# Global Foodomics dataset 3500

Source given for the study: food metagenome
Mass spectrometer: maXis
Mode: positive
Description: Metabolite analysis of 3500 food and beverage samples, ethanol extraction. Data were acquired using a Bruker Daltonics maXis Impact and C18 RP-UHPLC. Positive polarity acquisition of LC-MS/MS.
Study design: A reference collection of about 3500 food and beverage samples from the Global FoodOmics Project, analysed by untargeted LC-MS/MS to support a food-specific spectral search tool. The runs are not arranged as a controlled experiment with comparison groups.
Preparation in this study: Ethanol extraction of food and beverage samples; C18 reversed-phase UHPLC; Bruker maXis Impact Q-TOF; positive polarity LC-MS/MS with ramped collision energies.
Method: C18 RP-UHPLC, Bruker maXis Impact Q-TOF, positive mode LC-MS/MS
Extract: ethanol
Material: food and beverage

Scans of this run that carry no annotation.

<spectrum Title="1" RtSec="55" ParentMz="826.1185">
<mz>622.029 188.071 623.033 205.097</mz>
<abundance>100 26 18 15</abundance>
</spectrum>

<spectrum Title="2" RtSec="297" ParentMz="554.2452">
<mz>554.245 536.232 148.000 484.248 520.269</mz>
<abundance>100 7 6 5 4</abundance>
</spectrum>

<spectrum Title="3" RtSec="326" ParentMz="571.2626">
<mz>571.263 475.341 476.341 553.257 535.238 554.255 457.329</mz>
<abundance>100 37 9 6 4 3 3</abundance>
</spectrum>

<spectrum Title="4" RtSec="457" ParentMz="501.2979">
<mz>461.264 341.307 462.266 477.223 195.002 443.255 495.242 308.947 120.964 294.314 381.300 342.309 364.969 421.206 145.998 478.230 312.325 313.267 326.963</mz>
<abundance>100 44 16 15 13 11 10 10 9 8 6 6 5 5 5 5 4 4 4</abundance>
</spectrum>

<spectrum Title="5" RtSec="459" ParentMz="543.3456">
<mz>487.279 104.107 341.306 146.982 488.282 506.362 543.343 513.807 184.074 342.309 507.366</mz>
<abundance>100 45 24 15 15 14 14 7 6 5 5</abundance>
</spectrum>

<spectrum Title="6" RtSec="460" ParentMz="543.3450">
<mz>487.282 104.106 341.304 146.981 488.285 355.321 506.358 184.073 543.347 507.367 147.077 487.212 342.306 356.320 477.212 86.096 513.801 506.299</mz>
<abundance>100 36 21 20 18 14 12 9 8 5 5 5 5 5 5 5 4 4</abundance>
</spectrum>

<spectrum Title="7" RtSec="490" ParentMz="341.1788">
<mz>341.179 251.096 241.076 202.050 223.064 229.077 211.064 205.055 137.029 201.040 193.053 149.010 283.267 105.002 171.034 269.109 189.042 339.168 141.022 215.059 210.060 281.111 148.006 166.014 197.082 128.985 303.122</mz>
<abundance>100 7 6 4 4 4 4 3 3 3 3 2 2 2 2 2 2 2 2 2 2 2 2 2 2 2 2</abundance>
</spectrum>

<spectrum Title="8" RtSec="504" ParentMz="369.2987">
<mz>369.298 311.189 86.098 329.201 312.189 132.104</mz>
<abundance>100 10 9 9 5 4</abundance>
</spectrum>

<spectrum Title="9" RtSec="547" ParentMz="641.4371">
<mz>641.434 502.460</mz>
<abundance>100 5</abundance>
</spectrum>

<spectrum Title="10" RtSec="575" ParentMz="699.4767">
<mz>699.475 384.326 311.257 339.289 184.073 401.353 665.601 313.276 385.329 666.607 307.299 312.260 340.294 364.260 561.531 402.358 97.102 392.296 562.525 109.100 294.317 131.086 356.304 247.241 185.072 279.275 137.135</mz>
<abundance>100 78 67 66 55 49 41 29 17 15 13 12 12 12 11 11 10 10 8 8 8 7 7 6 6 6 5</abundance>
</spectrum>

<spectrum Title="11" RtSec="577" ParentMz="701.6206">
<mz>184.073 384.326 311.258 339.291 401.353 385.330 313.273 665.603 699.982 698.467 699.474 561.525 402.354 666.599 698.971 312.262 355.298 364.257 392.295 340.298 294.321 279.272 307.299 186.079 314.280 185.078 237.222 111.114 95.085</mz>
<abundance>100 68 51 35 32 22 21 21 21 18 16 12 11 11 11 8 8 8 7 7 6 5 5 5 5 5 4 4 4</abundance>
</spectrum>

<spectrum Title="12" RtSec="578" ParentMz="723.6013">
<mz>339.290 184.073 723.599 390.275 292.298 587.543 185.077 247.244 340.296 308.299</mz>
<abundance>100 43 23 11 10 8 7 4 4 4</abundance>
</spectrum>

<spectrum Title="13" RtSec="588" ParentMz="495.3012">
<mz>495.301 184.076 492.552 493.224</mz>
<abundance>100 1 1 1</abundance>
</spectrum>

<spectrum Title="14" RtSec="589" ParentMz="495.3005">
<mz>495.300 492.548 184.071 493.552 270.313 493.222</mz>
<abundance>100 10 7 3 2 2</abundance>
</spectrum>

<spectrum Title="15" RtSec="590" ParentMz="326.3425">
<mz>326.341 184.072 264.268 284.293 124.998 324.327 265.271 116.970 74.062 235.896</mz>
<abundance>100 17 10 7 6 3 3 3 2 2</abundance>
</spectrum>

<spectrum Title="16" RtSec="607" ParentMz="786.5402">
<mz>184.073 786.541 603.537 605.547 185.078</mz>
<abundance>100 39 8 7 5</abundance>
</spectrum>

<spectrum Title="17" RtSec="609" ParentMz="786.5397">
<mz>184.073 786.541 605.552 603.535 185.077</mz>
<abundance>100 35 7 7 5</abundance>
</spectrum>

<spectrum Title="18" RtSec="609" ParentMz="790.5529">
<mz>184.073 787.042 787.543 605.551 603.536 786.541 606.554 185.076 788.617</mz>
<abundance>100 23 14 13 8 7 7 6 5</abundance>
</spectrum>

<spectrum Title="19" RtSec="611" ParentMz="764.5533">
<mz>184.073 622.519 623.526 384.291 185.076 577.519 762.604 624.526 621.490</mz>
<abundance>100 44 21 12 9 6 5 5 4</abundance>
</spectrum>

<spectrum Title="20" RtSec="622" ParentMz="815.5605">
<mz>815.561 184.073 673.520 674.524 387.294 185.076 675.523</mz>
<abundance>100 89 28 13 5 5 4</abundance>
</spectrum>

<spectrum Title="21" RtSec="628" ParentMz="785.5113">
<mz>184.073 785.515</mz>
<abundance>100 13</abundance>
</spectrum>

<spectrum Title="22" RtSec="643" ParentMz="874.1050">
<mz>874.107 184.073 872.596 599.504 871.613 563.380 621.428 795.541 600.503 810.593 870.594 447.294 146.983 679.474 605.559 185.077 505.347 389.255</mz>
<abundance>100 23 8 5 2 2 2 2 2 2 2 1 1 1 1 1 1 1</abundance>
</spectrum>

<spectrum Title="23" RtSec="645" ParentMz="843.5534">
<mz>843.555 184.074 533.338 699.533 417.244 821.062 700.536 649.409 87.043 475.285 782.569 701.543 841.574 591.368 200.119 233.170 650.424 783.583 765.518 820.548 841.068 821.551 157.121 158.116 229.144 823.540 707.453 175.134 206.140 261.171</mz>
<abundance>100 4 3 3 2 2 2 2 2 2 2 1 1 1 1 1 1 1 1 1 1 1 1 1 1 1 1 1 1 1</abundance>
</spectrum>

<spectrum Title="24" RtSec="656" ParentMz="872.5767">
<mz>872.577 184.071 591.368 475.294 417.246 850.079 649.414 533.330 849.580 707.451 359.200 870.599 850.574 765.496 870.097 117.093 157.121 200.119 650.403 287.183 766.509 870.550 203.131 87.045 258.159 811.587 851.578 851.066 99.081 765.453 824.543 810.618 399.238 592.368 319.209</mz>
<abundance>100 3 3 3 2 2 2 2 2 1 1 1 1 1 1 1 1 1 1 1 1 1 1 1 1 1 1 1 1 1 1 1 1 1 1</abundance>
</spectrum>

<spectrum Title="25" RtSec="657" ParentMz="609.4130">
<mz>609.411 607.532 282.295 280.269 447.288 389.251 297.297 505.330 310.308 496.338</mz>
<abundance>100 5 3 3 3 3 3 2 2 2</abundance>
</spectrum>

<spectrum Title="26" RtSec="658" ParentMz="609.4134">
<mz>609.412 280.261 607.527 563.388 409.260 467.309 282.276 505.333</mz>
<abundance>100 3 2 2 2 2 2 2</abundance>
</spectrum>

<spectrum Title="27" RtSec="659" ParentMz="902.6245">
<mz>902.624 621.418 447.292 184.076 795.535 737.498 679.464 186.121 157.104 117.092 506.359 215.145 680.456 563.371</mz>
<abundance>100 2 2 2 1 1 1 1 1 1 1 1 1 1</abundance>
</spectrum>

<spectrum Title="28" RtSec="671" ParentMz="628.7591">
<mz>628.758 585.538 621.410 447.295 389.248 351.219 438.289 563.376 313.197</mz>
<abundance>100 4 2 2 2 2 2 2 2</abundance>
</spectrum>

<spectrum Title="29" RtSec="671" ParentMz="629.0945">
<mz>629.094 467.311 621.423 626.308 585.528 583.380 595.952 186.123</mz>
<abundance>100 2 2 1 1 1 1 1</abundance>
</spectrum>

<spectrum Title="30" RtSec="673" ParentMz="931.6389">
<mz>931.640 184.072 117.091 145.087 186.117 506.341</mz>
<abundance>100 3 2 1 1 1</abundance>
</spectrum>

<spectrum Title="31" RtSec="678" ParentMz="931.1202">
<mz>931.120 184.073 765.509 707.456 533.330 928.654 99.080 929.146 928.138 650.410 206.143 760.574 200.117 476.289 475.292 649.421 591.376 417.249 908.117 117.091 592.375 87.045 157.120 621.419 823.551 534.331 881.556 907.611 261.166</mz>
<abundance>100 2 2 2 2 2 1 1 1 1 1 1 1 1 1 1 1 1 1 1 1 1 1 1 1 1 1 1 1</abundance>
</spectrum>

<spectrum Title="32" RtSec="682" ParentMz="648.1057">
<mz>648.108 560.496 495.825</mz>
<abundance>100 4 4</abundance>
</spectrum>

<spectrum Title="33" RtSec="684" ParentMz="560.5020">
<mz>560.504 515.317</mz>
<abundance>100 4</abundance>
</spectrum>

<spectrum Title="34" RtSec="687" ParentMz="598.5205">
<mz>598.518 595.379</mz>
<abundance>100 1</abundance>
</spectrum>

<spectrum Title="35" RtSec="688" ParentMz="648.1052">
<mz>648.105 632.428 621.421 447.291 632.090 622.025 409.270 632.756 99.080 380.249 554.368 186.120 331.209 505.339 563.372</mz>
<abundance>100 3 2 2 2 1 1 1 1 1 1 1 1 1 1</abundance>
</spectrum>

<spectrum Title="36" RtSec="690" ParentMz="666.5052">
<mz>598.519 599.522 600.529</mz>
<abundance>100 43 7</abundance>
</spectrum>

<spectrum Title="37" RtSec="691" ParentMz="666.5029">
<mz>598.518 599.525 600.521</mz>
<abundance>100 48 10</abundance>
</spectrum>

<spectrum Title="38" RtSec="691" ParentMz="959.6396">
<mz>959.641 957.149 649.415 823.526 157.124 200.125 591.361 417.242 175.133 475.287 605.558 766.491 881.599</mz>
<abundance>100 3 2 2 2 2 2 2 2 2 1 1 1</abundance>
</spectrum>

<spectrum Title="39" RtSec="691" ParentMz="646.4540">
<mz>632.088 632.423 505.338 467.809 351.223 632.769 331.211</mz>
<abundance>100 60 45 41 37 35 33</abundance>
</spectrum>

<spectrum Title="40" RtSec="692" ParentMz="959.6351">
<mz>959.640 957.670 117.093 957.172 475.283 591.375 873.085</mz>
<abundance>100 3 2 2 2 2 2</abundance>
</spectrum>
